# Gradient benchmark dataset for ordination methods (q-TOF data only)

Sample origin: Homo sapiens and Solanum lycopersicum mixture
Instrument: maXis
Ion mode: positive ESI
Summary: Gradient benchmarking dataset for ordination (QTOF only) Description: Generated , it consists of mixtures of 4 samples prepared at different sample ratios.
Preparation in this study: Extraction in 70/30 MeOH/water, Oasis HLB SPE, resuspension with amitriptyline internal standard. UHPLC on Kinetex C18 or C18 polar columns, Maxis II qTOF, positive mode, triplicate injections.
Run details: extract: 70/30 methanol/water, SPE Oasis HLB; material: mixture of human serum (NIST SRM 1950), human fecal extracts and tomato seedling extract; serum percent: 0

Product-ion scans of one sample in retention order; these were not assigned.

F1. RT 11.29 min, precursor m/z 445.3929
428.3634 (9.6);
427.3590 (4.4);
231.1379 (9.6);
217.1246 (4.9);
205.1219 (24.5);
203.1469 (6.2);
203.1088 (10.0);
191.1069 (8.2);
177.0891 (8.6);
166.0964 (8.8);
165.0901 (100.0);
164.0823 (21.4);
163.1124 (4.3);
149.0968 (11.4);
137.0947 (4.7);
136.0887 (4.4)

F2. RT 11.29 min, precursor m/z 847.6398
463.2990 (100.0);
460.2214 (67.5);
457.3260 (74.2);
455.3047 (74.2);
288.2044 (75.8);
210.0137 (72.5)

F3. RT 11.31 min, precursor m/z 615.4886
613.4453 (17.2);
519.3255 (7.3);
483.3468 (7.7);
339.2519 (9.6);
337.2294 (8.8);
336.2206 (17.6);
335.2171 (100.0);
333.1674 (8.6);
317.2053 (15.9);
315.2209 (7.4);
209.1303 (10.2);
181.0797 (7.3);
133.0849 (11.7);
107.0895 (11.3);
93.0680 (6.8);
84.0449 (7.2)

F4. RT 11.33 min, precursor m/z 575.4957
295.2290 (50.5);
278.2165 (38.4);
277.2165 (100.0);
263.2375 (28.2);
259.2034 (26.5);
245.2275 (16.3);
241.1920 (15.2);
195.1399 (19.8);
189.1129 (24.4);
175.1470 (18.9);
165.1289 (20.6);
161.1327 (30.7);
159.1175 (17.2);
153.1282 (18.2);
151.1098 (15.4);
149.1308 (23.7);
147.1161 (50.0);
145.1017 (14.0);
137.1296 (15.2);
135.1154 (21.4);
133.0985 (42.2);
125.0949 (20.6);
121.1024 (30.6);
109.0991 (20.9);
107.0872 (18.6);
97.0991 (15.6);
95.0854 (31.4);
93.0688 (13.9)

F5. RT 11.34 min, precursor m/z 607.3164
605.4431 (9.9);
604.3549 (8.0);
592.2753 (7.3);
579.2797 (9.6);
548.2700 (30.3);
547.2661 (100.0);
519.2437 (8.5);
505.2617 (7.8);
460.2270 (22.5);
409.3257 (10.4);
334.2438 (10.3);
253.2791 (7.2);
149.1013 (7.2)

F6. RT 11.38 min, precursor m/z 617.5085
615.4558 (81.7);
614.4596 (5.6);
558.0191 (26.3);
540.0046 (100.0);
477.9892 (29.3);
475.9911 (25.9);
457.9883 (6.8);
455.9890 (19.6);
415.9780 (18.3);
413.9807 (16.2);
393.9663 (25.1);
391.9764 (6.2);
373.9693 (4.7);
353.9590 (8.7);
351.9621 (4.9);
339.2506 (7.8);
337.2340 (28.3);
336.2209 (7.4);
335.2190 (57.4);
331.9567 (8.5);
329.9544 (7.4);
321.2440 (4.4);
290.9268 (4.3);
289.9389 (4.4);
274.9341 (6.5);
206.9713 (6.0);
204.9742 (5.1);
199.0247 (9.9)

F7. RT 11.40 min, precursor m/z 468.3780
453.3254 (4.3);
399.7874 (4.3);
331.1862 (9.8);
306.2822 (12.8);
305.2816 (49.1);
285.1808 (11.2);
267.1705 (6.1);
227.0870 (4.2);
204.0798 (26.5);
188.0564 (4.5);
187.0703 (21.8);
186.0650 (100.0);
179.0029 (4.4);
160.0760 (14.3);
159.0161 (4.8)

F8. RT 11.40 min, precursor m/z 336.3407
281.2711 (15.8);
280.2642 (100.0);
268.3044 (26.4);
266.2468 (17.1);
262.2528 (15.4);
262.2172 (8.6);
252.2330 (12.5);
212.2386 (13.6);
210.1862 (43.4);
196.1698 (34.0);
193.1761 (8.0);
182.1522 (23.2);
168.1376 (32.3);
167.1303 (9.2);
165.1657 (10.1);
154.1233 (58.1);
147.1232 (10.5);
140.1060 (65.4);
137.1342 (18.4);
122.0952 (9.0);
112.0713 (13.4);
111.0819 (8.0);
109.0659 (10.1);
108.0830 (11.0);
107.0797 (11.7);
98.0592 (52.1);
95.0845 (23.1);
83.0852 (10.1)

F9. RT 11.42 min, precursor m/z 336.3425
281.2700 (21.1);
280.2646 (100.0);
268.2971 (9.1);
263.2398 (16.5);
262.2556 (10.3);
252.2341 (8.2);
238.2178 (13.6);
212.2418 (19.5);
210.1825 (14.2);
196.1718 (10.4);
182.1512 (15.3);
168.1345 (34.3);
154.1232 (39.0);
140.1067 (13.0);
137.0935 (11.1);
133.0970 (9.8);
128.1062 (13.9);
126.0883 (13.9);
114.0928 (8.3);
112.0749 (23.0);
109.1018 (25.4);
109.0632 (18.9);
98.0600 (60.2);
95.0860 (23.7);
95.0465 (19.6);
91.0522 (8.5);
84.0442 (16.9);
81.0357 (8.1)

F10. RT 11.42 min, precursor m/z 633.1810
431.0869 (15.4);
373.0981 (17.9);
362.0235 (12.3);
361.0262 (36.7);
360.0289 (21.0);
359.0705 (16.5);
359.0285 (16.8);
358.0692 (64.9);
357.0691 (100.0);
356.0689 (59.6);
355.0696 (54.6);
302.0610 (27.5);
301.0607 (67.0);
300.0662 (37.5);
299.0618 (68.2);
297.0836 (12.9);
287.0110 (39.4);
286.0124 (37.2);
285.0111 (52.3);
267.9993 (10.3);
227.0376 (36.3);
226.0439 (23.6);
225.0457 (48.9);
224.0669 (29.7);
223.0624 (72.4);
167.0502 (15.5)

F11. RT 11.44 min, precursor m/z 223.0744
216.9976 (5.7);
214.9889 (17.8);
210.0136 (17.3);
209.0117 (100.0);
208.0327 (12.3);
207.0328 (85.8);
198.9917 (7.8);
196.9748 (7.0);
192.9992 (6.8);
192.0030 (16.8);
191.0020 (77.4);
189.0210 (7.8);
182.9583 (6.0);
179.0023 (5.2);
171.0196 (7.6);
169.0354 (29.6);
155.9745 (15.3);
151.0201 (4.0);
140.9535 (5.0);
133.0143 (10.8);
132.9566 (4.0);
96.9366 (9.5)

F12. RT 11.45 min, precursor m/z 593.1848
420.9866 (6.5);
419.9902 (10.4);
418.9942 (18.2);
400.9784 (10.6);
357.0711 (14.8);
356.0717 (22.8);
355.0700 (79.8);
344.9814 (18.2);
304.0243 (6.7);
303.0220 (29.9);
301.0597 (10.4);
300.0607 (11.7);
299.0634 (69.5);
287.0106 (8.4);
286.0137 (20.1);
285.0102 (100.0);
283.0313 (6.3);
281.0502 (10.4);
268.9871 (7.6);
268.0006 (7.5);
267.0014 (15.8);
240.0972 (10.8);
239.0947 (65.4);
225.0454 (7.9);
184.0694 (5.8);
168.0549 (11.7);
167.0559 (37.7);
149.0473 (11.8)

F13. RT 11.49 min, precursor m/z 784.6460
375.2914 (4.2);
359.2858 (4.4);
358.2828 (32.1);
357.2787 (100.0);
357.2165 (5.1);
339.2700 (16.4);
203.1789 (4.1);
189.1671 (6.6);
184.0732 (66.3);
175.1450 (6.4);
149.1332 (4.9)

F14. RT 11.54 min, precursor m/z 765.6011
374.2803 (4.2);
373.2711 (20.3);
358.2811 (26.4);
357.2775 (100.0);
356.2693 (12.7);
355.2635 (40.1);
340.2636 (4.5);
339.2647 (5.8);
338.2577 (7.1);
337.2498 (11.0);
321.2608 (4.0);
275.2025 (5.5);
247.1657 (4.7)

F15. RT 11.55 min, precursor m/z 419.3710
191.1040 (10.4);
178.0943 (12.6);
177.0910 (100.0);
176.0816 (6.3);
175.0751 (8.6);
163.0765 (14.9);
159.0823 (4.1);
151.0723 (5.7);
150.0671 (25.9);
149.0966 (5.8);
149.0604 (4.5);
138.0630 (9.6);
137.0587 (52.1);
136.0378 (5.0);
121.0612 (11.0);
95.0874 (7.2)

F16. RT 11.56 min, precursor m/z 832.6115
673.4974 (9.7);
672.4978 (21.9);
654.4788 (14.1);
440.3312 (12.8);
434.2679 (5.0);
423.3260 (5.1);
422.3256 (32.4);
404.3148 (11.4);
360.2250 (9.9);
314.2766 (17.1);
313.2749 (100.0);
280.2623 (21.3);
263.2556 (5.0);
262.2529 (27.7)

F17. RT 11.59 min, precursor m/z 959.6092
797.5223 (78.3);
681.3455 (100.0);
303.1927 (55.2)

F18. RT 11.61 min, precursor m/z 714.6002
415.3008 (25.5);
414.2998 (100.0);
357.2747 (21.9);
340.2726 (10.6);
339.2655 (25.7);
321.2536 (9.1);
306.2110 (4.3);
304.1896 (6.1);
297.2561 (5.6);
249.1824 (4.4);
243.2078 (4.6);
243.1694 (8.0);
231.1722 (5.7);
229.1955 (8.7);
229.1653 (5.9);
215.1825 (18.1);
211.1502 (5.3);
203.1825 (5.7);
201.1631 (12.9);
191.1728 (5.2);
189.1641 (4.4);
189.1319 (4.4);
161.1298 (5.6);
158.0801 (14.1);
135.1167 (8.5);
121.0985 (4.8)

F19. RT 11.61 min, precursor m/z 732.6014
570.5088 (10.4);
553.5029 (9.1);
552.4997 (24.1);
534.4876 (5.3);
416.3066 (5.0);
415.3056 (39.3);
414.3008 (100.0);
358.2837 (10.3);
357.2799 (33.3);
340.2660 (5.4);
339.2718 (24.0);
338.3047 (9.2);
321.2585 (11.3);
319.2077 (4.6);
318.2050 (5.7);
280.2607 (20.4);
275.2021 (5.7);
263.2451 (6.8);
262.2541 (19.9);
243.2081 (6.0);
221.1494 (5.2);
215.1827 (7.0);
201.1642 (26.2);
187.1481 (7.6);
158.0796 (9.6);
149.1313 (5.2);
147.1167 (9.1);
135.1181 (5.8)

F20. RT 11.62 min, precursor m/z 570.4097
515.3262 (10.6);
514.3200 (27.0);
503.3270 (9.8);
502.3186 (19.0);
251.1128 (4.0);
250.1125 (41.9);
197.0645 (4.3);
196.0656 (23.7);
194.0498 (22.6);
184.0476 (4.4);
183.0522 (8.9);
182.0493 (100.0)

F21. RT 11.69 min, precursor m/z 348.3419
321.3295 (17.8);
320.3155 (21.1);
291.1201 (20.8);
264.2290 (20.2);
166.1154 (17.3);
140.1063 (24.3);
138.0936 (91.5);
112.0751 (100.0)

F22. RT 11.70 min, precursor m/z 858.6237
699.5055 (14.8);
698.5151 (21.7);
681.4919 (8.5);
680.5204 (9.2);
518.4858 (4.5);
434.2665 (4.2);
423.3425 (6.1);
423.3110 (4.1);
422.3255 (23.0);
416.2565 (4.7);
405.3178 (4.1);
404.3106 (10.7);
360.2316 (20.8);
340.2927 (17.8);
339.2900 (100.0);
339.2272 (4.0);
280.2406 (9.8);
269.0680 (4.2);
262.2502 (34.2)

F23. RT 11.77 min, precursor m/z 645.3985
488.4785 (6.7);
364.1025 (5.4);
346.0847 (9.8);
337.1030 (6.0);
320.0487 (6.0);
318.0500 (20.2);
310.2564 (4.8);
288.0236 (12.4);
287.0365 (5.1);
286.0298 (22.5);
283.2810 (25.2);
282.2795 (100.0);
231.9414 (4.4)

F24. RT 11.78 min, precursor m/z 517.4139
515.4080 (23.8);
469.4241 (22.6);
371.3499 (41.6);
370.3470 (100.0);
357.3346 (58.7);
356.3314 (90.0);
314.2841 (22.6);
184.0506 (28.1);
142.9372 (22.9)

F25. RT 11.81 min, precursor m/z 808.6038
805.5677 (6.0);
650.5145 (4.4);
649.4969 (10.3);
648.4902 (24.3);
630.4881 (15.6);
625.5126 (4.5);
410.2638 (9.2);
399.3284 (18.6);
398.3226 (29.5);
396.2992 (8.0);
395.2946 (18.4);
382.3176 (5.9);
381.3158 (9.9);
380.3193 (13.5);
378.2853 (5.4);
339.2665 (5.8);
337.2416 (5.6);
336.2349 (10.3);
314.2778 (15.2);
313.2740 (100.0);
299.1450 (5.1);
275.2645 (4.8);
256.2616 (12.9);
251.1708 (5.3);
239.2574 (7.0);
238.2526 (32.0);
217.1259 (4.8);
184.0737 (24.9)

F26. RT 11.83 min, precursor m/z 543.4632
419.3786 (5.3);
418.3675 (16.1);
400.3636 (6.3);
311.2910 (6.6);
311.2305 (5.7);
283.2608 (12.2);
274.2676 (6.4);
257.2600 (6.2);
256.2602 (13.6);
166.0951 (18.3);
165.0899 (100.0);
149.1343 (5.9);
137.0915 (10.8)

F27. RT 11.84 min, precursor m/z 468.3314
466.3549 (4.7);
465.3801 (5.6);
452.3056 (5.1);
451.3018 (21.1);
450.3007 (100.0);
450.2334 (7.3);
358.2006 (5.1);
326.1733 (5.4);
282.1900 (4.6);
246.0742 (11.5);
229.0752 (5.7);
228.0658 (8.7);
216.0657 (7.1);
212.1975 (5.6);
202.0902 (4.4);
131.0735 (4.8)

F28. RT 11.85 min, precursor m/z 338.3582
321.3170 (8.0);
296.3299 (21.4);
284.2842 (7.4);
283.2834 (27.3);
282.2792 (100.0);
279.2681 (8.7);
247.2379 (10.4);
236.8802 (7.9);
226.2219 (9.9);
184.1692 (9.9);
177.1693 (13.2);
167.1447 (7.4);
149.1330 (23.0);
139.1130 (11.2);
135.1161 (26.3);
128.1053 (18.0);
123.1124 (7.2);
121.0999 (16.4);
112.0818 (7.1);
111.1123 (18.7);
111.0806 (17.0);
109.1000 (24.0);
107.0857 (18.8);
100.0749 (20.8);
97.1006 (12.7);
97.0347 (7.8);
82.0658 (7.1);
81.0695 (7.7)

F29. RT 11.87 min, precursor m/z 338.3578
321.3153 (44.2);
303.3025 (38.8);
296.3316 (41.3);
282.2810 (26.0);
205.1947 (24.8);
191.1783 (23.2);
184.1663 (25.6);
163.1488 (31.5);
156.1372 (22.3);
153.1276 (25.0);
149.1327 (55.7);
142.1213 (21.5);
139.1119 (36.0);
135.1171 (97.3);
128.1072 (31.4);
125.0948 (29.1);
123.1160 (22.1);
121.1011 (100.0);
114.0915 (58.4);
111.1151 (47.7);
111.0790 (52.2);
109.1008 (63.2);
107.0852 (85.4);
100.0752 (60.5);
97.1006 (90.8);
97.0632 (49.4);
95.0850 (74.4);
93.0688 (63.7)

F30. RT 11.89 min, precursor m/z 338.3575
321.3156 (29.9);
303.3049 (33.0);
296.3307 (47.2);
212.2010 (14.9);
205.1942 (16.2);
191.1792 (23.0);
177.1649 (26.3);
163.1487 (30.6);
153.1268 (18.8);
149.1323 (61.5);
142.1224 (24.7);
139.1112 (34.3);
135.1162 (100.0);
128.1073 (27.3);
125.0959 (29.2);
121.1003 (89.4);
114.0907 (71.9);
111.1162 (42.3);
111.0798 (62.3);
109.1005 (68.8);
107.0852 (93.6);
100.0747 (68.3);
97.1006 (70.4);
97.0642 (57.2);
95.0848 (76.8);
93.0697 (50.4);
86.0592 (14.8);
83.0847 (19.0)

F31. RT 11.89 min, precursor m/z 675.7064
339.3457 (23.2);
338.3419 (100.0);
322.3193 (6.8);
321.3160 (29.8);
304.3071 (4.6);
303.3049 (19.0);
226.2166 (4.0);
212.1998 (4.4);
163.1476 (4.1);
149.1322 (6.1);
142.1225 (4.5);
139.1115 (4.2);
135.1160 (6.8);
121.1001 (4.1);
114.0904 (4.0);
111.1158 (5.0);
109.1009 (4.4)

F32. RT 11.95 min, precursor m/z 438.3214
421.2885 (29.1);
420.2893 (100.0);
336.1891 (5.0);
282.1460 (8.3);
240.0995 (7.9);
227.0953 (4.9);
226.0945 (4.6);
217.0708 (11.1);
216.0672 (27.3);
214.0873 (5.7);
213.0692 (6.0);
204.0650 (12.8);
201.0681 (7.0);
200.0720 (34.5);
198.0539 (33.1);
188.0753 (4.6);
186.0569 (23.7);
172.0782 (7.7);
170.0581 (5.3);
149.0591 (4.2);
125.0599 (4.1);
109.1048 (5.4);
107.0901 (5.2)

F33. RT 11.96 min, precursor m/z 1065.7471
683.5743 (4.6);
682.5568 (14.8);
521.5123 (17.9);
520.5096 (71.7);
503.5041 (10.4);
502.4944 (15.3);
366.1409 (4.6);
282.2804 (13.2);
265.2714 (18.7);
264.2694 (100.0);
205.0917 (7.1);
204.0863 (95.5);
186.0761 (22.4);
168.0656 (6.4);
144.0635 (6.2);
138.0522 (13.9);
126.0511 (7.1)

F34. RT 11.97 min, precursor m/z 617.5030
615.4633 (14.8);
558.0154 (19.9);
540.0078 (74.7);
520.0057 (8.1);
517.2180 (7.6);
477.9857 (24.3);
475.9923 (25.8);
457.3740 (7.0);
455.9891 (18.9);
413.9733 (9.9);
393.9725 (20.8);
351.9729 (10.6);
339.2509 (14.3);
337.2340 (15.4);
336.2175 (25.7);
335.2187 (100.0);
331.9550 (13.3);
329.9541 (10.9);
311.9471 (8.0);
291.9373 (12.3);
265.9392 (8.4);
245.9378 (7.2);
177.1765 (7.9);
166.0964 (8.9);
125.9896 (8.6)

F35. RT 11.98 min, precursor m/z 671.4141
364.0959 (10.7);
320.0539 (5.3);
318.0532 (18.3);
309.2997 (24.4);
308.2957 (100.0);
288.0244 (5.1);
286.0265 (17.6)

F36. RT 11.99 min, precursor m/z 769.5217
766.5486 (4.3);
712.6149 (10.0);
712.5764 (14.2);
519.2911 (19.9);
492.2659 (10.4);
491.2639 (48.6);
363.3068 (9.8);
362.3061 (100.0);
360.2942 (5.2);
356.3378 (5.7);
343.2809 (4.8);
342.2827 (10.4);
321.2574 (7.2);
313.2723 (29.3);
262.2580 (4.4);
261.2395 (6.4);
255.2128 (15.5);
243.2052 (7.9);
201.1652 (5.9);
184.0689 (10.5);
142.0917 (5.3);
128.0743 (4.8);
125.0979 (4.3);
115.0721 (5.4);
109.1023 (4.6)

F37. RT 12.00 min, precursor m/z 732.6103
416.3051 (4.2);
415.3023 (31.2);
414.3006 (100.0);
340.2737 (8.4);
339.2705 (35.8);
322.2599 (4.5);
321.2589 (11.5);
304.1906 (7.2);
278.1762 (5.7);
252.1610 (6.3);
243.2123 (6.2);
229.1594 (5.3);
215.1795 (11.8);
211.1480 (7.0);
203.1432 (4.8);
201.1632 (7.2);
161.1316 (4.7);
158.0810 (10.7);
149.1324 (4.1);
147.1184 (4.8)

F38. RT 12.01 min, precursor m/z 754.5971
752.5478 (23.3);
751.5509 (32.6);
736.5436 (33.7);
680.5245 (19.0);
679.5289 (52.3);
617.4365 (18.8);
437.2824 (18.6);
377.2014 (19.7);
342.2774 (25.3);
323.2606 (31.2);
313.2742 (31.9);
184.0746 (100.0);
119.0854 (27.6)

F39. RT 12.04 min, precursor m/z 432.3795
205.1234 (7.3);
192.1111 (15.2);
191.1061 (100.0);
189.0915 (13.6);
177.0920 (8.7);
165.0903 (4.1);
164.0833 (20.4);
152.0830 (10.9);
151.0753 (29.7)

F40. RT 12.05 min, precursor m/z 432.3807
205.1214 (6.1);
203.1062 (4.6);
192.1101 (14.7);
191.1075 (100.0);
190.0981 (4.1);
189.0911 (10.6);
173.0985 (4.3);
164.0834 (22.7);
152.0811 (10.1);
151.0750 (27.1);
135.0798 (7.7)

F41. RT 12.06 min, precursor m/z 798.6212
795.5750 (5.3);
540.5261 (7.1);
539.5229 (31.2);
538.5195 (100.0);
521.5285 (4.6);
520.5156 (5.0);
467.3177 (4.0);
364.3221 (4.7);
363.3062 (20.5);
362.3021 (62.3);
339.2849 (18.4);
326.3071 (7.6);
312.2921 (7.9);
308.3032 (6.0);
305.9807 (5.1);
231.1733 (4.1);
184.0731 (18.9);
184.0400 (4.1);
121.0999 (5.6)

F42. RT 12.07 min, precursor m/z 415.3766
413.3374 (6.1);
215.1790 (7.4);
205.1236 (54.4);
192.1126 (9.4);
191.1066 (75.2);
190.1046 (7.6);
189.1297 (5.3);
187.1112 (7.4);
177.0897 (42.3);
175.1132 (5.0);
163.1069 (4.8);
151.0765 (100.0);
145.0765 (5.1);
135.0786 (6.7);
123.0801 (8.4)

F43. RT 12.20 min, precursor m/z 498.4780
226.2169 (15.8);
209.2098 (18.5);
208.2058 (100.0);
197.2073 (4.8);
196.2067 (33.9)

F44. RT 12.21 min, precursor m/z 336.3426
303.3086 (39.9);
302.2455 (43.5);
254.2630 (42.5);
219.8732 (40.4);
205.1960 (73.1);
194.0056 (42.0);
183.0353 (45.6);
177.1699 (42.5);
149.1324 (43.0);
135.1192 (64.8);
128.1095 (53.4);
124.0681 (49.8);
122.1048 (41.5);
121.0978 (83.5);
114.0896 (48.7);
111.0803 (52.9);
107.0855 (92.7);
100.0732 (89.7);
97.1036 (50.8);
95.0860 (73.1);
93.0669 (100.0);
83.0483 (50.8)

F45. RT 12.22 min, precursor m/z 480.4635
227.2168 (6.6);
226.2173 (10.7);
209.2099 (15.4);
208.2072 (100.0);
196.2044 (31.0)

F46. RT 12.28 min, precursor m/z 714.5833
534.4894 (6.7);
517.4828 (4.4);
516.4766 (11.4);
280.2639 (14.4);
272.2559 (4.5);
264.2687 (4.4);
263.2572 (17.7);
262.2537 (100.0);
250.2545 (10.6);
233.2263 (5.0)

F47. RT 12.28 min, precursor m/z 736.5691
733.5284 (5.7);
573.5271 (7.3);
572.5222 (16.0);
556.4904 (7.7);
555.5355 (18.3);
555.5026 (16.8);
554.5127 (100.0);
537.5029 (7.1);
536.4958 (13.5);
510.3029 (9.3);
482.3078 (9.9);
394.2737 (6.3);
342.2825 (11.5);
320.2571 (10.2);
318.3021 (8.2);
313.2726 (6.3);
300.2866 (31.7);
283.2825 (13.0);
282.2820 (70.0);
272.2574 (9.3);
266.2530 (6.9);
264.2710 (15.1);
247.2388 (5.5);
177.0949 (7.1);
173.1337 (6.7);
162.9068 (6.8);
159.1190 (10.7);
109.1059 (6.7)

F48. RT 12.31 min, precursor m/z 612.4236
557.3305 (8.1);
556.3317 (27.4);
546.3391 (4.4);
545.3312 (9.4);
544.3315 (25.8);
251.1145 (4.3);
250.1129 (28.7);
196.0647 (21.3);
194.0489 (12.8);
184.0480 (4.7);
183.0537 (4.7);
182.0498 (100.0);
109.1010 (4.1)

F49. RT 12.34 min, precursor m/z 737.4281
707.3696 (12.2);
706.3708 (15.9);
705.3641 (21.6);
482.3116 (6.0);
346.0860 (10.4);
343.2825 (33.0);
342.2795 (100.0);
321.0592 (4.8);
318.0535 (25.0);
314.0594 (4.6);
288.0232 (8.5);
286.0262 (10.6)

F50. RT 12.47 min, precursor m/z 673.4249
641.3651 (10.4);
334.0799 (14.2);
318.0465 (4.7);
309.2964 (22.6);
308.2959 (100.0);
184.0734 (7.1)

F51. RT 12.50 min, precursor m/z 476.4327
462.1234 (5.1);
256.0882 (5.1);
162.0131 (6.4);
156.0974 (8.3);
154.0864 (26.7);
151.0746 (6.6);
138.0653 (17.3);
137.0592 (100.0);
95.0876 (6.0)
